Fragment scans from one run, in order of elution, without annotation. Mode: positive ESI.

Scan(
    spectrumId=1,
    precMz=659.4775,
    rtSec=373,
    peakList=[
    (89.0596, 7),
    (133.0854, 7),
    (227.2005, 100),
    (228.2033, 16),
    (641.4478, 8),
    (659.4783, 14)
]
)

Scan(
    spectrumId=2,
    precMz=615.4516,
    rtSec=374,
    peakList=[
    (89.0592, 5),
    (133.0851, 5),
    (227.2005, 100),
    (228.2035, 16),
    (597.4212, 17),
    (598.4243, 5),
    (615.4512, 18)
]
)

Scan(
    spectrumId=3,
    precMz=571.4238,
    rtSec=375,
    peakList=[
    (89.0591, 5),
    (133.0849, 4),
    (227.2003, 100),
    (228.2036, 17),
    (553.3953, 13),
    (554.3987, 4),
    (571.4254, 8)
]
)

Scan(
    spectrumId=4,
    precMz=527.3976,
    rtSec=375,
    peakList=[
    (133.0852, 4),
    (227.2004, 100),
    (228.2035, 16),
    (509.3691, 16),
    (510.3718, 5),
    (527.3982, 5)
]
)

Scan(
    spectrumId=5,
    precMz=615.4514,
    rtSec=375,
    peakList=[
    (133.0856, 6),
    (227.2001, 100),
    (228.2030, 14),
    (597.4213, 9),
    (615.4513, 9)
]
)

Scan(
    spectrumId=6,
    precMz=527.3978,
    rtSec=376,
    peakList=[
    (227.2003, 100),
    (228.2039, 15),
    (509.3685, 15),
    (527.3978, 4)
]
)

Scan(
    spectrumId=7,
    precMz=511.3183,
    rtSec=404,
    peakList=[
    (89.0615, 4),
    (115.0763, 3),
    (117.0893, 5),
    (133.0865, 7),
    (135.1168, 3),
    (159.1194, 3),
    (175.1334, 4),
    (177.1105, 11),
    (227.1974, 10),
    (255.2309, 77),
    (256.2296, 10),
    (261.1268, 4),
    (500.3290, 3),
    (508.3066, 5),
    (509.3034, 3),
    (511.3162, 100)
]
)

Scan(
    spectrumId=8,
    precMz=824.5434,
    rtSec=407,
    peakList=[
    (255.2304, 1),
    (256.2345, 2),
    (595.3327, 2),
    (820.5850, 1),
    (824.5439, 100)
]
)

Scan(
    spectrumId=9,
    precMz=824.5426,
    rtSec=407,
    peakList=[
    (255.2308, 2),
    (256.2345, 2),
    (595.3328, 2),
    (820.5952, 2),
    (824.5442, 100)
]
)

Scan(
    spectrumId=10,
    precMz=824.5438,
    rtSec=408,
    peakList=[
    (255.2320, 2),
    (256.2352, 2),
    (595.3281, 2),
    (820.5970, 2),
    (824.5433, 100)
]
)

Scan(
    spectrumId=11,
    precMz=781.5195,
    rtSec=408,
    peakList=[
    (779.5143, 100),
    (781.5204, 11)
]
)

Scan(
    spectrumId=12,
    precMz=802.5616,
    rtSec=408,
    peakList=[
    (89.0592, 7),
    (133.0845, 8),
    (177.1104, 5),
    (255.2316, 100),
    (256.2344, 16),
    (802.5599, 7)
]
)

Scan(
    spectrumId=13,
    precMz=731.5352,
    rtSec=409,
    peakList=[
    (89.0593, 4),
    (133.0854, 6),
    (255.2317, 100),
    (256.2358, 16),
    (713.5037, 9),
    (731.5348, 25)
]
)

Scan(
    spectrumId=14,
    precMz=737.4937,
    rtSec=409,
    peakList=[
    (735.4879, 100),
    (737.4946, 11)
]
)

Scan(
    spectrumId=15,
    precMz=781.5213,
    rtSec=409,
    peakList=[
    (779.5132, 100),
    (781.5200, 11)
]
)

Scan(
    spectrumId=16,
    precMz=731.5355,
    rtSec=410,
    peakList=[
    (89.0597, 5),
    (133.0854, 6),
    (255.2321, 100),
    (256.2353, 17),
    (713.5064, 9),
    (731.5361, 26)
]
)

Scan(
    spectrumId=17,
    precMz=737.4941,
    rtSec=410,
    peakList=[
    (735.4869, 100),
    (737.4941, 11)
]
)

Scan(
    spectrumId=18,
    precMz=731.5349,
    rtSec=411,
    peakList=[
    (89.0593, 5),
    (133.0855, 5),
    (255.2315, 100),
    (256.2344, 18),
    (713.5036, 7),
    (731.5349, 20)
]
)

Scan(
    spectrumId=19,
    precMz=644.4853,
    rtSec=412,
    peakList=[
    (89.0590, 4),
    (133.0855, 5),
    (255.2316, 100),
    (256.2353, 18),
    (625.4519, 10),
    (642.4797, 36)
]
)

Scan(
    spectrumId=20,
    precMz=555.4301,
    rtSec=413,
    peakList=[
    (255.2315, 100),
    (256.2352, 17),
    (537.4003, 15),
    (538.4030, 5),
    (555.4294, 6)
]
)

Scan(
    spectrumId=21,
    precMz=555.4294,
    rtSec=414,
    peakList=[
    (255.2315, 100),
    (256.2349, 18),
    (537.3996, 22),
    (538.4022, 6),
    (555.4292, 9)
]
)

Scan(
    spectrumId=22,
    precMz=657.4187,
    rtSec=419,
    peakList=[
    (95.0826, 3),
    (115.0418, 1),
    (131.0857, 2),
    (133.0853, 2),
    (135.1165, 2),
    (149.0922, 2),
    (177.1084, 2),
    (186.1246, 1),
    (215.1252, 2),
    (221.1403, 1),
    (227.1964, 3),
    (255.2274, 3),
    (287.1438, 2),
    (305.1620, 1),
    (339.2345, 4),
    (340.2523, 4),
    (356.2324, 2),
    (383.3480, 2),
    (504.3126, 2),
    (514.5092, 2),
    (519.2972, 2),
    (547.7949, 2),
    (569.4366, 2),
    (574.0184, 2),
    (606.4205, 2),
    (654.4147, 3),
    (655.4075, 2),
    (657.4164, 100)
]
)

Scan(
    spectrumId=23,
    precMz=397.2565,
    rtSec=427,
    peakList=[
    (107.0854, 9),
    (147.1157, 10),
    (188.1214, 11),
    (207.0754, 9),
    (209.0760, 14),
    (220.1950, 7),
    (223.1478, 6),
    (227.1838, 9),
    (248.8029, 8),
    (249.1609, 7),
    (322.3492, 6),
    (334.3483, 11),
    (350.3313, 15),
    (352.2868, 7),
    (352.3600, 10),
    (377.3567, 8),
    (378.3353, 8),
    (379.2234, 7),
    (380.2906, 11),
    (382.3586, 8),
    (395.3308, 9),
    (395.7452, 12),
    (397.2602, 100)
]
)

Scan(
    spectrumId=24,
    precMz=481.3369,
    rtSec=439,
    peakList=[
    (89.0588, 20),
    (95.0841, 4),
    (133.0855, 18),
    (177.1127, 14),
    (283.2629, 100),
    (284.2668, 23),
    (285.2678, 7),
    (309.1944, 6)
]
)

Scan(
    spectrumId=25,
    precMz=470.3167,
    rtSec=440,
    peakList=[
    (89.0587, 9),
    (109.1011, 5),
    (133.0872, 8),
    (137.1320, 5),
    (188.1019, 8),
    (254.1440, 4),
    (283.2635, 100),
    (284.2684, 21),
    (470.3106, 15)
]
)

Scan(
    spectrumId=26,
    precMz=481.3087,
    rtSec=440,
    peakList=[
    (87.0427, 3),
    (89.0580, 16),
    (133.0839, 13),
    (171.1403, 3),
    (177.1102, 10),
    (199.1668, 3),
    (239.2326, 4),
    (283.2632, 67),
    (284.2658, 10),
    (479.3312, 3),
    (481.3066, 100)
]
)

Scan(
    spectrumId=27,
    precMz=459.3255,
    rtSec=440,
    peakList=[
    (87.0443, 6),
    (89.0585, 28),
    (133.0835, 21),
    (155.1005, 5),
    (177.1095, 4),
    (221.1431, 5),
    (283.2630, 100),
    (284.2661, 19),
    (456.7888, 4)
]
)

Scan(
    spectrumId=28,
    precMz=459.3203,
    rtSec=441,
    peakList=[
    (80.0553, 7),
    (89.0594, 39),
    (95.0480, 4),
    (95.0874, 5),
    (109.1021, 10),
    (124.0845, 5),
    (129.0765, 4),
    (131.0692, 6),
    (133.0843, 25),
    (135.1154, 5),
    (146.0916, 5),
    (155.0992, 8),
    (175.0952, 11),
    (177.1089, 20),
    (178.1115, 6),
    (199.1678, 5),
    (221.1360, 9),
    (239.2375, 5),
    (283.2632, 100),
    (284.2662, 26),
    (285.2667, 4),
    (307.2604, 7),
    (457.3529, 6)
]
)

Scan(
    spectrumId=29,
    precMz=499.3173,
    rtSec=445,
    peakList=[
    (81.0671, 5),
    (89.0578, 6),
    (90.0629, 6),
    (93.0696, 5),
    (102.0699, 7),
    (103.0368, 6),
    (127.1139, 6),
    (133.0883, 15),
    (144.0767, 8),
    (166.0824, 7),
    (188.1020, 7),
    (213.0770, 6),
    (229.1601, 7),
    (237.1397, 6),
    (254.1393, 8),
    (257.2503, 9),
    (261.2573, 17),
    (265.1614, 7),
    (286.1796, 6),
    (301.2876, 9),
    (309.2780, 14),
    (338.2002, 6),
    (380.3131, 6),
    (441.3188, 9),
    (459.4545, 8),
    (497.2021, 6),
    (497.3483, 11),
    (499.3245, 100)
]
)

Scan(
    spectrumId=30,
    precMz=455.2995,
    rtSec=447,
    peakList=[
    (77.0374, 6),
    (98.9837, 12),
    (139.0720, 4),
    (169.1467, 8),
    (175.1317, 6),
    (227.1913, 5),
    (323.2444, 3),
    (415.2112, 6),
    (455.2957, 100)
]
)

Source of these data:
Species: Homo sapiens
Mass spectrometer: maXis impact HD
Sample: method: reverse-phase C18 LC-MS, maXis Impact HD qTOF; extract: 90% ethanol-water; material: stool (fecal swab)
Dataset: American Gut Phase 1 - Metabolomics
